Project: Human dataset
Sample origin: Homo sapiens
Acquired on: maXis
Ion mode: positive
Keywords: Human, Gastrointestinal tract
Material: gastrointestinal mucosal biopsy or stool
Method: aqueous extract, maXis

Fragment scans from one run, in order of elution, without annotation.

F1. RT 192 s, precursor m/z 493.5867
≤ 15 %	157.1057, 168.0856, 178.0872, 183.1539, 201.1194, 212.0964, 226.1209, 292.0963, 330.1287, 440.2710, 461.7657
> 15 %	119.0486, 129.1030, 136.0747, 137.0783, 159.1124, 169.0984, 187.1029, 195.0791, 223.1066, 234.1439, 340.1917

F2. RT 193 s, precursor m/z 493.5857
≤ 15 %	91.0530, 119.0494, 171.1098, 185.0891, 187.1075, 188.0696, 212.1039, 224.1108, 233.0946, 251.1013, 330.1413, 347.2298, 348.2358, 353.1838, 383.1744
> 15 %	110.0694, 130.0871, 136.0752, 159.1128, 178.0830, 195.0779, 234.1419

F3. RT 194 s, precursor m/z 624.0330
≤ 15 %	393.9683, 415.9718, 455.9863, 475.9928, 477.9887, 540.0047, 558.0159, 624.0312
> 15 %	622.0284

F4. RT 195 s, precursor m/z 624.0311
≤ 15 %	393.9699, 455.9877, 475.9923, 477.9872, 540.0052, 541.0047, 558.0143, 624.0348
> 15 %	622.0282

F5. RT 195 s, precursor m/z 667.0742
≤ 15 %	130.0494, 148.0589, 155.1197, 173.1291, 175.1162, 228.0592, 230.1528, 422.5046, 426.1985, 462.3086, 475.7388, 523.2704, 544.2847, 554.4940, 571.6801, 577.7578, 606.3333, 622.1287, 645.2115
> 15 %	129.1009, 539.9952, 622.0245

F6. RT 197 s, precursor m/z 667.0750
≤ 15 %	216.1004, 324.1750, 355.1651, 359.1973, 434.1405, 439.1708, 509.2643, 541.2413, 546.1464, 549.7662, 558.0223, 562.8061, 585.3073, 591.8352, 602.2809, 615.3233, 665.3638
> 15 %	110.0718, 129.1014, 368.1170, 622.0308, 623.0244

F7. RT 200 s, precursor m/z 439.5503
> 15 %	110.0713, 115.0842, 129.1008, 130.0838, 132.0822, 136.0750, 142.0641, 159.0905, 160.0957, 165.0557, 170.0559, 182.0802, 186.0870, 186.1213, 209.0991, 220.1110, 266.1231, 357.2372, 381.6917, 431.2117, 436.2318, 437.2311

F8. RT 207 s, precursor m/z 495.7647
> 15 %	110.0711, 120.0845, 129.0999, 130.0538, 136.0751, 141.1004, 147.0743, 156.0737, 159.0993, 166.0588, 169.1328, 171.1062, 190.9713, 209.1071, 320.1140, 331.1632, 345.1673, 350.8505, 378.1369, 390.1899, 410.7017, 425.2096

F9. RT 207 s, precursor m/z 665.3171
≤ 15 %	159.0968, 223.1062, 283.1490, 394.1055, 423.2044, 426.0103, 536.9353, 592.2137, 628.3385
> 15 %	110.0698, 129.1010, 136.0723, 197.1638, 228.1379, 242.1897, 451.2418, 539.9962, 565.2803, 602.0456, 622.0234, 623.0199, 645.8226

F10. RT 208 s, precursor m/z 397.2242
> 15 %	115.9590, 120.0796, 121.0793, 129.1011, 130.0668, 130.0851, 141.1026, 147.1126, 162.0874, 171.1147, 173.1259, 181.1007, 185.0921, 199.1053, 207.1118, 213.1294, 231.1476, 235.1072, 248.1557, 282.1412, 331.9580, 349.2050

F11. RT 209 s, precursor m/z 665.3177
≤ 15 %	110.0710, 115.1071, 155.0808, 157.0599, 175.1226, 231.1197, 242.1869, 356.1903, 412.1703, 464.2397, 490.1681, 554.8133, 557.9941, 558.0341, 595.2708, 602.0202, 605.3088
> 15 %	129.1054, 136.0739, 183.1136, 622.0268, 623.0196

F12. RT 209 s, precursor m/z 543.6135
> 15 %	127.0473, 129.1014, 143.0801, 145.0602, 147.1127, 173.0550, 183.1125, 185.0903, 189.0879, 213.0853, 226.1541, 227.1558, 246.1800, 284.1235, 285.1277, 286.1425, 306.1436, 314.1310, 325.2180, 355.1969, 383.1895, 471.3276

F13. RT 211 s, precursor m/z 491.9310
≤ 15 %	147.0781, 175.0684, 189.0832, 203.0661, 211.1453, 302.1387, 336.1825, 388.1786, 415.2311
> 15 %	110.0681, 129.1024, 136.0764, 147.1137, 243.1542, 244.1641, 245.1683, 272.0873, 283.1389, 290.0985, 301.1482, 397.2202, 414.2351

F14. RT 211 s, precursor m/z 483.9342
> 15 %	110.0697, 120.0800, 129.1014, 136.0779, 156.0759, 157.0972, 171.1487, 183.1108, 186.0845, 199.1446, 209.0999, 211.1048, 228.1300, 257.1215, 266.1612, 282.1494, 294.1556, 319.1398, 325.1781, 370.2107, 396.1826, 482.2753

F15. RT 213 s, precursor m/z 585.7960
> 15 %	106.0591, 129.1007, 136.0751, 161.0760, 189.0669, 223.1038, 233.1527, 266.1134, 280.1237, 297.1636, 347.1619, 372.2326, 374.1462, 410.2853, 411.3905, 448.0510, 449.2229, 454.3033, 470.2177, 482.2204, 529.3022, 558.0148

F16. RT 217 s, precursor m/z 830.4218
≤ 15 %	198.0854, 211.1381, 226.1159, 381.2175, 398.2394, 408.2144, 580.3425, 608.3555, 609.3423
> 15 %	185.0905, 280.1657, 298.1754, 311.1693, 316.1456, 426.2296, 427.2355, 478.2301, 513.2606, 533.2632, 626.3493, 741.3731, 830.4202

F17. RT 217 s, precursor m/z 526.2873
> 15 %	102.0517, 129.1014, 147.1124, 171.0724, 175.1109, 198.1283, 226.1500, 244.1694, 261.1585, 266.1134, 268.1251, 274.1238, 290.0937, 322.1966, 400.7232, 455.2327, 464.7556, 487.2288, 494.2363, 511.2657, 514.3090, 526.2908

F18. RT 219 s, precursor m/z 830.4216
> 15 %	129.1006, 130.1099, 183.1483, 185.0906, 187.0700, 209.0917, 213.0902, 217.0857, 222.1246, 226.1208, 240.1347, 298.1735, 313.1817, 426.2349, 444.1965, 495.2588, 513.2663, 533.2690, 544.2056, 598.3549, 622.0204, 830.4256

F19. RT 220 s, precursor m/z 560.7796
> 15 %	102.0540, 110.0719, 129.1022, 136.0732, 144.1008, 155.0797, 181.0604, 185.0903, 199.0714, 212.1402, 219.0772, 227.0673, 230.1493, 243.0984, 245.0771, 274.2146, 324.1753, 358.1154, 382.2189, 402.3158, 503.3509, 560.7778

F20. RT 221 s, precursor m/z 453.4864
> 15 %	91.0535, 110.0690, 114.0931, 119.0487, 120.0798, 129.1019, 130.1024, 136.0742, 141.1025, 143.0514, 159.1123, 163.0853, 173.0906, 197.1254, 204.1336, 209.1652, 216.1329, 228.1651, 238.1146, 322.2466, 323.2219, 437.2165

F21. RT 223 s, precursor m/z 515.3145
> 15 %	136.0735, 152.0679, 169.0965, 171.1141, 172.0718, 186.1228, 201.0771, 201.1194, 225.1646, 243.1403, 285.1539, 286.1579, 309.1145, 320.1638, 335.6524, 356.2254, 357.2188, 367.2159, 384.2191, 452.2737, 458.2374, 470.2104

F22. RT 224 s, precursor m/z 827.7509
≤ 15 %	130.1046, 183.1497, 185.0902, 187.0712, 215.1390, 216.1341, 258.1065, 258.1454, 308.1593, 313.1869, 344.1260, 355.1571, 415.1621, 442.2305, 544.2034, 585.2526, 656.3599
> 15 %	129.1020, 213.0870, 226.1182, 240.1341, 244.1287

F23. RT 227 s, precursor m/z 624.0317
≤ 15 %	129.1015, 393.9694, 413.9767, 455.9864, 475.9929, 477.9889, 540.0051, 558.0159, 624.0327
> 15 %	622.0286

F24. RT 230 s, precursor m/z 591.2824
> 15 %	104.0532, 110.0705, 167.0809, 203.1385, 209.1040, 209.1381, 212.1019, 237.0910, 237.1329, 238.1183, 308.1703, 309.1725, 371.1753, 397.1995, 407.2398, 408.2371, 414.2316, 467.1891, 468.1873, 522.2598, 538.2241, 560.2803

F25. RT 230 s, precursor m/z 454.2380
≤ 15 %	166.0643, 270.1458
> 15 %	102.0549, 110.0713, 120.0796, 141.1012, 156.0768, 157.0798, 169.0966, 199.1059, 209.1022, 212.1216, 234.1342, 251.1477, 255.1460, 262.1299, 280.1396, 281.1400, 365.2318, 393.2213, 394.2266, 423.2334

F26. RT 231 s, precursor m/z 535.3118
> 15 %	129.1017, 171.1118, 183.1474, 193.1254, 198.1238, 199.1038, 211.1375, 213.0821, 226.1165, 227.1242, 233.1507, 312.1925, 325.1866, 330.2024, 353.1988, 363.1566, 394.2079, 412.2126, 477.2404, 478.2472, 495.2516, 513.2643

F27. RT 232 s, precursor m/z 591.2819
> 15 %	106.0510, 110.0698, 132.1000, 167.0843, 203.1384, 209.1011, 209.1391, 212.1009, 219.0848, 237.1353, 238.1154, 266.1142, 283.1361, 308.1696, 351.2046, 379.2399, 397.2112, 407.2392, 414.2302, 433.1813, 467.1895, 522.2652

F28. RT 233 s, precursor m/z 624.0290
≤ 15 %	393.9693, 455.9842, 475.9936, 477.9886, 540.0047, 558.0178, 624.0327
> 15 %	622.0283

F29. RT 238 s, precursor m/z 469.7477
> 15 %	110.0698, 115.0885, 120.0799, 121.0854, 138.0641, 141.1033, 147.1095, 169.0954, 181.1063, 183.1500, 186.0881, 209.1010, 236.1447, 251.1505, 262.1323, 280.1380, 281.1313, 308.1699, 336.1703, 365.2316, 382.1819, 393.2216

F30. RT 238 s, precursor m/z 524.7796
≤ 15 %	338.1749, 385.2050
> 15 %	110.0713, 119.0425, 120.0803, 129.1025, 136.0729, 171.1478, 172.1519, 175.1165, 199.1422, 200.1496, 233.1341, 261.1153, 268.1352, 269.1317, 344.1814, 344.6808, 373.1606, 383.0890, 387.1935, 404.2251
